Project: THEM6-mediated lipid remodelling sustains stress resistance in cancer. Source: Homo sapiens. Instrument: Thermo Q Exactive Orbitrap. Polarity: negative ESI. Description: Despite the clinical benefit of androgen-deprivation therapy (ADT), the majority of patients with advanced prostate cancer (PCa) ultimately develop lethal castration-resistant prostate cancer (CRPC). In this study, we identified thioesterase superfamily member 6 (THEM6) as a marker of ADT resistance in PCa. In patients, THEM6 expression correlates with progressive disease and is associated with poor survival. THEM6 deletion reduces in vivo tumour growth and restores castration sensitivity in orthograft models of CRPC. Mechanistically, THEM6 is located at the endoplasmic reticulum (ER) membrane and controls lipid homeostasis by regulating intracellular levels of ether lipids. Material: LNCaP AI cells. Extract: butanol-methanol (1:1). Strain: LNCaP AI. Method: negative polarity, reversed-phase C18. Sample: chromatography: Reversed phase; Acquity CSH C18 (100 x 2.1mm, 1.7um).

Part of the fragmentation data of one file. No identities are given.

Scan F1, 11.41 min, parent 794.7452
strong (>30%): 761.7443 580.7723 562.7653 544.7577 526.7449 464.7892 270.2926 264.7917 196.9539 96.9697 74.8783

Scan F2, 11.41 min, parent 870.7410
strong (>30%): 838.0756 719.7927 576.8041 541.9049 478.8271 460.8214 442.8097 194.9460 96.9694
medium (5-30%): 711.9393 133.1017 72.9544 71.0170

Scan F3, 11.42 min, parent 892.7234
strong (>30%): 668.6425 598.7917 544.7540 529.6947 214.8504 159.0874 145.0942 96.9695

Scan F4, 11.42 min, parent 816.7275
strong (>30%): 750.4870 566.7390 353.9547 101.9421 97.0089 96.9688 87.9404

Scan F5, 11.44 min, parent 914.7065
strong (>30%): 566.7360 96.9695
medium (5-30%): 707.4789 646.7047 602.7632 465.3208 79.9971 78.9586

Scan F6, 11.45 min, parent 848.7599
strong (>30%): 456.8444 438.8354 194.9463 96.9699
medium (5-30%): 523.5814 420.8272 387.1025 156.8155 83.1047 76.8889

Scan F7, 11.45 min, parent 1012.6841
strong (>30%): 194.9464 96.9696
medium (5-30%): 485.5549 96.0826 88.8859 76.0325

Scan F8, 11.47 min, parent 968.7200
strong (>30%): 576.8071 217.8413 190.9984 96.9697

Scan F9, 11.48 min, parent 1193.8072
strong (>30%): 1193.8080 283.2638 152.9959
medium (5-30%): 962.8642 951.4449 701.5148 543.0123 435.2493 333.6588 281.2497 225.1573 91.0552 86.9352

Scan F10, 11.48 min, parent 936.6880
strong (>30%): 704.7077 686.7005 175.1404 103.9556 100.9773

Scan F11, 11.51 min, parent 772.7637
strong (>30%): 478.8300 460.8169 442.8056 424.7968 96.9697
medium (5-30%): 576.8046 522.7755 521.9484 341.8879 318.8792 216.9285 194.9470 176.9365 141.1208

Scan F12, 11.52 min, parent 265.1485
strong (>30%): 265.1481
medium (5-30%): 96.9601
weak (<5%): 224.1141 91.3167

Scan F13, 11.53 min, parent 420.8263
strong (>30%): 80.9650
medium (5-30%): 366.3011 361.7953 301.0231 186.1450 71.9669

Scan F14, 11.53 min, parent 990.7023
strong (>30%): 598.7883 544.7560
medium (5-30%): 811.5026 784.6085 580.7819 546.8289 459.4094 446.3178 419.3414 213.0125 116.0487 105.9466 96.9691

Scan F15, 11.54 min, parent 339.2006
strong (>30%): 339.2005
weak (<5%): 302.8696 214.1911 200.9222 198.9187 140.9887 96.9696

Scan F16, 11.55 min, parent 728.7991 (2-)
strong (>30%): 434.8638 336.8877
medium (5-30%): 1445.2728 1167.5305 629.0017 576.8044 437.6991 318.8765 219.3922 194.9467 108.3869

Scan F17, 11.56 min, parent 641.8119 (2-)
strong (>30%): 696.7662 598.7874 580.7758 194.9465 176.9363 96.9696
medium (5-30%): 949.4584 941.9144 934.3772 576.8022 562.7644 560.9264 544.7528 323.2737

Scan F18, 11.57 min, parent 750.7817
strong (>30%): 456.8481 438.8360 420.8264 194.9468 176.9359 96.9697
medium (5-30%): 668.5776 651.9099 557.1267 441.5376 402.8132 336.8924 318.8755 216.9289

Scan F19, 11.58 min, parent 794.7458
strong (>30%): 735.1950 580.7777 562.7695 544.7535 526.7485 216.9271 96.9696
medium (5-30%): 259.0269

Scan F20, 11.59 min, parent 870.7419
strong (>30%): 576.8006 478.8252 460.8189 442.8046 96.9696
medium (5-30%): 805.5646 338.6928 334.0784 194.9464 88.9067

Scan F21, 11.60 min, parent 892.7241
strong (>30%): 707.7526 641.5020 598.7900 594.2909 580.7729 562.7685 544.7553 526.7449 509.1873 496.7074 443.3186 328.6792 197.8550 96.9695

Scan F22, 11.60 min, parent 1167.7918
strong (>30%): 283.2650 152.9963
medium (5-30%): 686.2365 545.6790 211.0755

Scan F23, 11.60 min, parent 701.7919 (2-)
strong (>30%): 718.7437 194.9467 176.9362 96.9693
medium (5-30%): 1184.0560 1107.6870 664.7121 620.7682 562.7632 409.4369 394.2136 371.7289 216.9297 116.2720

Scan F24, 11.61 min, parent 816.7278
strong (>30%): 602.7621 566.7433 559.9197 543.1127 486.8689 449.8908 308.1109 264.0662 219.0533 147.1695 128.0771 96.9698 90.9465

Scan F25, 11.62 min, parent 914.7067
strong (>30%): 584.7470 566.7355 487.2297 484.1987 327.2881 96.9698 87.9317

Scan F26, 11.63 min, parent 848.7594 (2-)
strong (>30%): 554.8214 456.8462
medium (5-30%): 1031.4232 1008.9681 903.5769 816.7272 718.7484 717.8256 495.5280 438.8363 420.8249 255.2325 194.9469 176.9353

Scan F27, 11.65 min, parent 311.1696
strong (>30%): 311.1689
weak (<5%): 183.0118 87.9410

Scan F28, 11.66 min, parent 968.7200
strong (>30%): 576.8060
medium (5-30%): 718.9307 596.3300 409.8039 362.7332 176.9358 144.1762 78.9261 68.9084

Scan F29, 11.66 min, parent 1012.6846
strong (>30%): 871.2009 746.8741 579.5270 575.2629 559.8574 204.2597 141.8618 116.1009 106.1421 96.9699

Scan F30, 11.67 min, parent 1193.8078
strong (>30%): 1193.8036 435.2536 283.2651 281.2489 152.9960
medium (5-30%): 701.5179 638.9183 463.7646 419.2563 96.9693
weak (<5%): 171.0066

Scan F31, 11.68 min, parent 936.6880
strong (>30%): 621.1093 601.8478 393.1641 344.7278 139.8391 96.9698
medium (5-30%): 842.3104 431.4005 99.1331

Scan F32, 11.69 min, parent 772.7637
strong (>30%): 478.8290 460.8171 442.8083 424.7972 96.9696
medium (5-30%): 558.7946 543.3880 540.7792 522.7759 318.8776 216.9299 202.9804 194.9466 176.9359

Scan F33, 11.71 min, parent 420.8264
strong (>30%): 80.9649
medium (5-30%): 377.1714 355.8073 236.9742

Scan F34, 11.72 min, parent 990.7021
strong (>30%): 923.7912 867.4663 675.3338 642.9442 598.7861 544.7565 321.7884 275.2490 154.8902

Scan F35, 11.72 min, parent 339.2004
strong (>30%): 339.1998
weak (<5%): 302.8709 119.1289 96.9695 89.0773 83.0556 68.8934

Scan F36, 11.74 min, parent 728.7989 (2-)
strong (>30%): 576.8047 434.8656 336.8874 194.9464
medium (5-30%): 1186.6412 1165.8348 396.1129 318.8783 250.8276 178.0063 151.4499 141.6708 104.9451

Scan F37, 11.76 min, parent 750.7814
strong (>30%): 456.8485 438.8335 420.8263 216.9281 194.9468 96.9698
medium (5-30%): 403.6757 402.8171 336.8873 330.4083 318.8776 206.9156 176.9361 78.9589

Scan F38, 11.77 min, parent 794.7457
strong (>30%): 598.7823 562.7639 544.7578 526.7442 464.7880 96.9696 78.9586
medium (5-30%): 671.9007 409.3399

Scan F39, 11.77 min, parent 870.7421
strong (>30%): 576.8070 478.8296 460.8172 442.8051 176.9370 96.9695
medium (5-30%): 543.5441 255.7490 194.9475 103.8647

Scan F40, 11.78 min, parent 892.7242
strong (>30%): 598.7879 580.7835 562.7651 544.7554 96.9698
medium (5-30%): 526.7408 417.0762 343.7742 232.0951 216.9293 194.9462 192.9557 79.8827

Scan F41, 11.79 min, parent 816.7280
strong (>30%): 566.7388 260.0896 240.0554 194.9475 114.1304 96.9695

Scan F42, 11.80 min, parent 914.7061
strong (>30%): 796.7961 768.7142 682.7329 602.7637 566.7364 333.8035 237.9903 223.8613 194.9473 161.9480 96.9689 86.8805

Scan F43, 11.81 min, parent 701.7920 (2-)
strong (>30%): 718.7463 194.9471 176.9361 96.9697
medium (5-30%): 766.4689 664.7164 646.6991 602.7599 216.9284 143.8317 119.1170 116.1210 100.1739 96.6688

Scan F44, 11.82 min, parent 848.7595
strong (>30%): 456.8466 96.9697
medium (5-30%): 718.4677 490.4425 478.8343 438.8354 428.1377 420.8273 338.4143 285.7323 194.9465 192.2157 70.0163 63.9008

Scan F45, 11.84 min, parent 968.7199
strong (>30%): 901.5374 576.8074 460.8220 194.9458 176.9366 96.9696 78.9585
medium (5-30%): 465.7385 223.1269 160.0833 149.9327

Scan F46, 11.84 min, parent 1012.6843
strong (>30%): 566.7369 545.6273 544.8922 540.9600 535.0551 349.3837 332.4022 192.0806 184.0133 176.9362 96.9697

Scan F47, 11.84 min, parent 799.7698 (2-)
strong (>30%): 816.7232 718.7473 194.9466 176.9357
medium (5-30%): 1522.5115 1502.9293 1270.1791 734.7590 664.7241 646.7116 639.0535 620.7756 559.8602 382.2837

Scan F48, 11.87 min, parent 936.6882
strong (>30%): 668.6928 421.4125 198.9167 184.8026 172.1219 133.0818 96.9696 85.0613

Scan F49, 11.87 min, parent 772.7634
strong (>30%): 478.8302 460.8190 442.8079 424.7950 96.9697
medium (5-30%): 558.7975 522.7692 314.9030 257.0570 198.9177 194.9462 176.9352 92.0979 78.9588

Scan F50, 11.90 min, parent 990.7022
strong (>30%): 598.7906 580.7714 483.9294 194.9463 96.9695
medium (5-30%): 959.7842 544.7501 328.2914 293.9176 241.7421 115.0254 78.9582

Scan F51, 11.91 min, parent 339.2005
strong (>30%): 339.2004
weak (<5%): 243.8126 200.9226 182.9461 113.9210 78.9589

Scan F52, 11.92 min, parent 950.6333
strong (>30%): 367.3588 305.2498
medium (5-30%): 852.6490 500.1236 495.7913 446.3436 416.9820 377.2830 197.8533 96.9694

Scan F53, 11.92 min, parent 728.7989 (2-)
strong (>30%): 576.8071 434.8651 336.8878 194.9465
medium (5-30%): 1221.5884 947.1921 602.5958 318.8757 233.7052 216.9292 210.7664 176.9365 171.5364 139.3247

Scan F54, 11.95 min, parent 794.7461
strong (>30%): 562.7649 544.7551 526.7455 194.9461 96.9698
medium (5-30%): 594.2500 492.3252 464.7854 434.4645 332.7941 198.9183 160.8484 117.9919 73.8810

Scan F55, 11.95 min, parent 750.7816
strong (>30%): 456.8465 438.8350 420.8249 194.9464 96.9696
medium (5-30%): 612.0153 402.8142 318.8761 216.9277 176.9365

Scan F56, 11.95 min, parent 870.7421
strong (>30%): 576.8105 522.7717 478.8299 460.8191 442.8046 194.9470 176.9362 96.9695
medium (5-30%): 666.7412 459.3512 446.3895 382.7733 246.2993 115.9136

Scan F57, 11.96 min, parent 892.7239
strong (>30%): 598.7906 544.7550 194.9468 96.9694
medium (5-30%): 120.0949

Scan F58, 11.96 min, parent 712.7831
strong (>30%): 194.9463 176.9361 96.9696
medium (5-30%): 638.4708 621.2264 562.2756 526.1152 116.9856 69.9745

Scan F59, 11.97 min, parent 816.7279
strong (>30%): 566.7380 347.1946 255.1173 123.9472 100.0019 96.9694 68.0563

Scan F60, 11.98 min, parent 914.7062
strong (>30%): 620.7713 602.7642 584.7499 565.6668 196.1695 151.8233 105.9026 96.9698 79.9448

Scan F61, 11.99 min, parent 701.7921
strong (>30%): 194.9471 96.9696
medium (5-30%): 317.8809 176.9366 61.8937

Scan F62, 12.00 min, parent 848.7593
strong (>30%): 456.8466 194.9471 96.9696
medium (5-30%): 782.8411 646.6487 503.8705 447.2769 420.8262 351.7193 176.9364 174.9838 90.1093

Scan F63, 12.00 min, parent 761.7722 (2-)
strong (>30%): 838.7086 194.9466 176.9359
medium (5-30%): 1434.5515 1039.9658 722.7208 708.7665 686.7020 550.9523 216.9285 125.5872 125.1794

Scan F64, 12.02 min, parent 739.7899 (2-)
strong (>30%): 696.7657 598.7877 194.9475
medium (5-30%): 918.4503 604.0331 345.1053 310.1586 213.6182 185.9880 176.9365 119.2813 102.2524

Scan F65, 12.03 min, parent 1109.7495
strong (>30%): 1011.7657 281.2489
medium (5-30%): 812.7128 255.2335 194.9461
weak (<5%): 322.2208 96.9694

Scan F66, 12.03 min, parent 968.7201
strong (>30%): 576.8066 194.9465
medium (5-30%): 561.8973 479.6800 472.6843 381.2773 245.8603 191.0535 176.9366 121.1631 96.9697 83.8664

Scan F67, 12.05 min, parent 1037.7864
strong (>30%): 281.2485
medium (5-30%): 1037.7832 413.2293 329.9710
weak (<5%): 109.1020

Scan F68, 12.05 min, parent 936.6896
strong (>30%): 96.9697 78.9587
medium (5-30%): 924.2001 704.7098 668.6869 601.2752 543.5074 531.6839 449.6661 293.2268 198.9188 186.9813

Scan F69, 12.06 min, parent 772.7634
strong (>30%): 478.8278 460.8186 442.8060 424.7980 96.9696
medium (5-30%): 576.8099 558.7964 540.7875 522.7716 258.3200 194.9479 176.9360 96.9754 57.0187

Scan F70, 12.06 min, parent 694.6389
strong (>30%): 648.6307 392.3926
medium (5-30%): 657.9089 594.0693 399.0660 366.3756 226.2874 110.8924 63.9897 54.9489

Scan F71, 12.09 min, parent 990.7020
strong (>30%): 598.7859 544.7606 488.5320 194.9469
medium (5-30%): 523.5443 155.9746 122.1087 99.9631 78.9586

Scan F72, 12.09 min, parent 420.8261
strong (>30%): 80.9650
medium (5-30%): 384.2104 186.2055 120.5466 57.1294

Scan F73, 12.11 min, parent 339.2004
strong (>30%): 339.1996
weak (<5%): 200.9237 99.0918 96.9696

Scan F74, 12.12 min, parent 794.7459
strong (>30%): 580.7767 562.7699 544.7559 526.7449 482.7932 464.7906 96.9694
medium (5-30%): 442.8074 366.9341 355.8497 262.2802 216.9279 173.9179 87.9281

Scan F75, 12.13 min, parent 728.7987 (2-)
strong (>30%): 576.8062 434.8640 336.8871 194.9466
medium (5-30%): 1406.7151 1206.0386 783.5386 674.7856 318.8770 248.4919 176.9356 139.2439 137.0662

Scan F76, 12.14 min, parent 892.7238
strong (>30%): 598.7863 544.7542 96.9695
medium (5-30%): 562.7726 526.7482 340.2787 307.0893 303.8110 270.0146 230.8320 198.9188 176.9368 160.9704

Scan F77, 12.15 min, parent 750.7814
strong (>30%): 456.8483 438.8367 420.8252 318.8766 194.9465 176.9364 96.9695
medium (5-30%): 402.8170 347.4316 336.8881 267.9261 223.0228 216.9289 94.0471

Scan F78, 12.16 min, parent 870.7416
strong (>30%): 576.8030 478.8282 460.8189 442.8079 194.9464 96.9698
medium (5-30%): 795.4209 558.8017 424.7981 318.3123 176.9358

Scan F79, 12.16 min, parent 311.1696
strong (>30%): 311.1691
weak (<5%): 224.8347 191.1270 183.0118 182.9112 167.8145 70.0807

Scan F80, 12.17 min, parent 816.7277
strong (>30%): 584.7503 574.2844 551.0216 548.7222 345.2328 226.2504 194.9800 180.9404 159.9896 96.9696 65.0465

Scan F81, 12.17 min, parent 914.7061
strong (>30%): 875.6345 620.7692 584.7512 566.7362 437.0490 277.9597 248.9832 228.8786 192.0769 96.9696 82.9264 66.0733

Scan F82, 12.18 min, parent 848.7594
strong (>30%): 456.8443 438.8350 420.8228 194.9469 96.9698
medium (5-30%): 649.8282 542.6132 482.9352 245.7411 216.1694 176.9356 147.1329 101.8784 79.9908

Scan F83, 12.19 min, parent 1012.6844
strong (>30%): 952.6970 854.7366 830.7640 620.7689 549.2537 465.0647 431.7964 216.9292 112.9623 96.9698 78.9584

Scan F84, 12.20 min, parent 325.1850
strong (>30%): 325.1845
weak (<5%): 215.5211 183.0115 133.9133

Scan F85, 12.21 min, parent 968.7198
strong (>30%): 576.8039 478.8295 198.9206 194.9462 96.9694
medium (5-30%): 745.4968 590.6223 558.7983 480.5775 301.2398 156.0089

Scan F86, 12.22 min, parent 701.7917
strong (>30%): 194.9466 176.9361 96.9697
medium (5-30%): 543.1399 535.7952 457.7060 402.8982 398.1607 355.1447 106.8625 95.9072 50.9903

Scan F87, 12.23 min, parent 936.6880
strong (>30%): 904.3232 626.6078 493.5496 436.6814 96.9695

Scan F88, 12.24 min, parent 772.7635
strong (>30%): 478.8278 460.8204 442.8074 424.7967 194.9466 96.9696
medium (5-30%): 606.7512 558.7956 522.7717 498.8311 420.8268 358.8332 176.9356 78.9586

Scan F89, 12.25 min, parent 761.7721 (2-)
strong (>30%): 194.9467 176.9366
medium (5-30%): 1136.6024 838.7111 753.4719 740.7314 642.5687 493.9318 477.6166 339.2604 266.1368 193.5726 138.7993 123.8819

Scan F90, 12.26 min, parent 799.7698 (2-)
strong (>30%): 816.7276 718.7484 194.9468 176.9357
medium (5-30%): 906.8168 700.7372 620.7687 593.0742 524.7848 522.3508 216.9279 195.2602 135.6538 129.5040

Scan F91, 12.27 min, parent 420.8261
strong (>30%): 80.9648
medium (5-30%): 176.3047 66.6980 51.3675
